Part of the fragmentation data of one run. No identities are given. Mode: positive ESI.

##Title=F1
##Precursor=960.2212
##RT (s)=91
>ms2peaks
339.1827 / 55.57
340.1871 / 6.63
341.2004 / 28.86
342.2096 / 4.95
343.2076 / 3.64
357.1914 / 9.74
622.0259 / 5.85
643.7781 / 2.78
644.0125 / 100.00
645.0099 / 13.31
$$$$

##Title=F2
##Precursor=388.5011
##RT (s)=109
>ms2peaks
115.9275 / 1.46
177.0661 / 100.00
178.0702 / 2.30
207.0798 / 64.40
208.0843 / 3.30
253.1260 / 6.08
283.1387 / 11.87
286.9369 / 1.14
294.8956 / 1.22
305.0041 / 1.14
310.9287 / 1.32
330.9138 / 1.34
$$$$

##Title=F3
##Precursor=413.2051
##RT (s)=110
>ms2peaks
207.0822 / 2.86
214.9014 / 2.41
337.1511 / 4.06
338.9036 / 3.35
369.1716 / 2.60
381.1771 / 13.56
413.2055 / 100.00
$$$$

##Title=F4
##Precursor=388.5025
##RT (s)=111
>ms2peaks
177.0660 / 100.00
178.0686 / 2.66
193.1008 / 1.05
207.0791 / 72.75
208.0824 / 2.28
253.1258 / 4.12
283.1371 / 12.85
329.1827 / 1.72
$$$$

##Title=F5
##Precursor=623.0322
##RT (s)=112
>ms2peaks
289.9289 / 4.61
331.9432 / 7.26
351.9505 / 5.20
393.9626 / 16.25
413.9706 / 9.61
415.9656 / 9.29
455.9821 / 14.49
457.9781 / 4.81
475.9892 / 16.27
477.9847 / 28.50
540.0042 / 79.30
541.0070 / 8.48
558.0147 / 25.95
623.0315 / 100.00
$$$$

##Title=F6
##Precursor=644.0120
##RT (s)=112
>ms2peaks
327.1793 / 3.89
400.8414 / 4.82
413.2109 / 7.67
444.8399 / 4.18
482.9094 / 4.06
517.9924 / 6.27
582.0209 / 6.45
602.0246 / 40.94
603.0324 / 8.89
622.0338 / 10.92
644.0108 / 100.00
$$$$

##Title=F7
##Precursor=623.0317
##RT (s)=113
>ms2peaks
289.9308 / 4.09
331.9431 / 9.79
351.9514 / 4.72
393.9629 / 14.94
413.9701 / 11.41
415.9646 / 8.81
455.9825 / 14.11
457.9779 / 4.85
475.9903 / 16.88
477.9849 / 28.58
540.0036 / 77.76
541.0063 / 9.35
558.0154 / 25.22
623.0317 / 100.00
$$$$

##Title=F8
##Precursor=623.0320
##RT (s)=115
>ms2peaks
289.9308 / 5.19
331.9452 / 9.28
351.9498 / 5.48
393.9636 / 15.24
413.9702 / 10.58
415.9671 / 11.44
455.9829 / 14.57
457.9790 / 4.38
475.9895 / 16.39
477.9851 / 29.57
540.0034 / 85.40
541.0069 / 9.24
558.0153 / 27.09
623.0322 / 100.00
$$$$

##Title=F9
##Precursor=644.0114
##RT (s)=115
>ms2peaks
304.8940 / 4.76
413.2090 / 8.64
455.9804 / 10.23
518.0103 / 4.96
562.0062 / 9.53
582.0236 / 5.02
602.0243 / 58.89
603.0242 / 6.48
622.0295 / 10.99
623.0259 / 5.65
639.9636 / 5.34
644.0146 / 100.00
$$$$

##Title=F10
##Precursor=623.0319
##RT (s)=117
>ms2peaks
289.9306 / 4.25
331.9431 / 7.33
351.9503 / 5.03
393.9625 / 15.46
413.9702 / 9.00
415.9664 / 8.41
455.9831 / 13.59
457.9758 / 3.96
475.9896 / 17.69
477.9850 / 30.07
540.0037 / 78.07
541.0068 / 8.26
558.0148 / 22.02
623.0314 / 100.00
$$$$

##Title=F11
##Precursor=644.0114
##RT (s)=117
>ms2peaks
368.8992 / 5.15
413.1961 / 7.32
472.5190 / 4.61
518.0018 / 6.10
534.8539 / 5.90
602.0220 / 57.57
603.0250 / 9.16
622.0114 / 7.39
637.9890 / 5.15
639.9725 / 5.90
644.0106 / 100.00
$$$$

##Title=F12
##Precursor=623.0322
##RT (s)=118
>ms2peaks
289.9308 / 4.98
331.9435 / 10.25
351.9505 / 6.32
393.9631 / 17.49
413.9700 / 10.70
415.9667 / 10.47
455.9832 / 16.69
457.9804 / 5.49
475.9893 / 20.96
477.9853 / 31.29
540.0036 / 83.16
541.0076 / 9.22
558.0153 / 25.52
623.0321 / 100.00
$$$$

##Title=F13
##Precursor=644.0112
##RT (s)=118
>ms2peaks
403.6640 / 4.09
413.2039 / 6.92
442.8084 / 5.22
518.0051 / 8.75
542.7996 / 4.66
602.0243 / 36.45
603.0249 / 13.15
617.9691 / 4.28
622.0338 / 5.22
644.0086 / 100.00
$$$$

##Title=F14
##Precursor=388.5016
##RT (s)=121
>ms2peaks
133.9451 / 2.64
177.0663 / 100.00
207.0804 / 71.04
253.1250 / 3.89
262.8931 / 2.22
283.1369 / 17.44
284.1313 / 2.31
312.8996 / 3.95
329.1775 / 3.02
330.9217 / 4.72
$$$$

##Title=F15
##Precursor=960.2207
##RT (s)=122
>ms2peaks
339.1832 / 51.42
340.1865 / 10.48
341.1985 / 22.50
342.2035 / 3.05
357.1897 / 5.79
401.2486 / 3.14
488.9217 / 3.09
644.0147 / 100.00
645.0085 / 7.12
646.0283 / 3.49
803.6466 / 3.05
$$$$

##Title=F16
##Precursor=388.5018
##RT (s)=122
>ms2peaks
177.0672 / 100.00
207.0807 / 65.09
253.1282 / 7.08
283.1360 / 11.05
292.8908 / 5.27
329.1802 / 6.07
353.9515 / 5.85
$$$$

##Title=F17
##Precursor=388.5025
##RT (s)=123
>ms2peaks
136.9472 / 5.82
177.0657 / 100.00
178.0724 / 6.68
207.0792 / 35.47
214.9030 / 5.36
244.9042 / 5.20
283.1378 / 17.93
299.0479 / 5.36
330.9182 / 7.14
$$$$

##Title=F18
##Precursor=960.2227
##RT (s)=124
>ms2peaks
339.1835 / 48.39
340.1874 / 18.36
341.1967 / 26.56
342.2072 / 9.18
343.2173 / 4.73
357.1922 / 9.81
502.3006 / 3.87
622.0323 / 4.39
644.0147 / 100.00
645.0154 / 16.35
$$$$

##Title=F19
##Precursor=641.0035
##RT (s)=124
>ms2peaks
350.8844 / 12.19
563.0103 / 10.47
602.0168 / 100.00
603.0274 / 25.63
622.0171 / 11.25
641.0013 / 33.74
$$$$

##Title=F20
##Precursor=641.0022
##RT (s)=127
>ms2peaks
327.2152 / 12.48
601.9604 / 9.23
602.0237 / 100.00
603.0347 / 26.39
622.0251 / 26.78
640.9996 / 14.56
$$$$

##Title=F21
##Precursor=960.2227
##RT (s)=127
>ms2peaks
339.1834 / 66.65
340.1829 / 14.16
341.1987 / 26.56
343.2067 / 4.54
357.1916 / 3.69
358.1965 / 11.33
622.0317 / 5.61
644.0100 / 100.00
645.0143 / 11.33
$$$$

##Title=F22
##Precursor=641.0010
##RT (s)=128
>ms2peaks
513.9324 / 7.78
602.0222 / 100.00
603.0343 / 15.47
622.0260 / 14.40
641.0009 / 10.18
$$$$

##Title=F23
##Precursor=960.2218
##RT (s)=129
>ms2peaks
90.9421 / 3.36
226.9319 / 3.74
339.1830 / 59.52
340.1885 / 13.35
341.1966 / 30.42
357.1907 / 11.99
524.3015 / 3.36
622.0267 / 6.40
644.0103 / 100.00
645.0179 / 16.63
$$$$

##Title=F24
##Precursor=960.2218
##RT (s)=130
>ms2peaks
134.9825 / 3.57
339.1840 / 46.22
340.1885 / 7.52
341.1941 / 28.42
357.1956 / 9.19
622.0358 / 10.24
644.0106 / 100.00
645.0149 / 12.99
647.0222 / 3.14
$$$$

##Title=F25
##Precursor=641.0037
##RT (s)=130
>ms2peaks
540.0063 / 9.16
582.0026 / 6.20
601.9722 / 11.59
602.0253 / 100.00
603.0211 / 13.29
622.0331 / 15.00
641.0031 / 15.19
$$$$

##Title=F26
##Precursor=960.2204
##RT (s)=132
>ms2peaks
226.9302 / 3.95
339.1837 / 56.35
340.1899 / 18.43
341.2010 / 23.62
342.2008 / 9.24
357.1948 / 14.11
622.0325 / 6.59
636.8115 / 3.62
644.0112 / 100.00
645.0181 / 13.84
646.0158 / 3.78
958.2673 / 3.89
$$$$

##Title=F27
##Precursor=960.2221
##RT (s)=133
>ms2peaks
80.9126 / 4.67
339.1808 / 54.64
340.1874 / 10.36
341.1927 / 11.21
342.2046 / 6.00
343.1814 / 4.99
345.2215 / 3.51
357.1930 / 15.30
644.0086 / 100.00
645.0146 / 19.43
$$$$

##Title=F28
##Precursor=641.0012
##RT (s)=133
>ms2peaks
307.1928 / 7.94
320.9797 / 7.59
455.9922 / 10.47
465.3752 / 8.17
534.8275 / 10.24
540.0054 / 10.24
582.0123 / 9.20
602.0244 / 100.00
603.0251 / 20.95
622.0067 / 11.62
641.0051 / 24.74
$$$$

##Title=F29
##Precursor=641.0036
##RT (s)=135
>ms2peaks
400.4317 / 9.01
436.8837 / 9.16
493.8474 / 9.84
506.8404 / 9.42
539.9984 / 9.97
560.4025 / 10.11
582.0186 / 9.42
602.0198 / 100.00
603.0475 / 18.31
622.0234 / 21.45
641.0033 / 14.07
$$$$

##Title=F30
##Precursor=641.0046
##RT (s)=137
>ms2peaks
384.1326 / 6.76
540.0068 / 8.91
582.0192 / 7.15
602.0208 / 100.00
603.0284 / 10.87
622.0283 / 24.58
641.0022 / 6.66
$$$$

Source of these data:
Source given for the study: Rivulariaceae
Instrument: maXis
Method: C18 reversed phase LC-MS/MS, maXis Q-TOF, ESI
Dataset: Cyanobacteria extracts and fractions - LC-MSMS
Tags: Rivulariaceae, Cyanobacteria
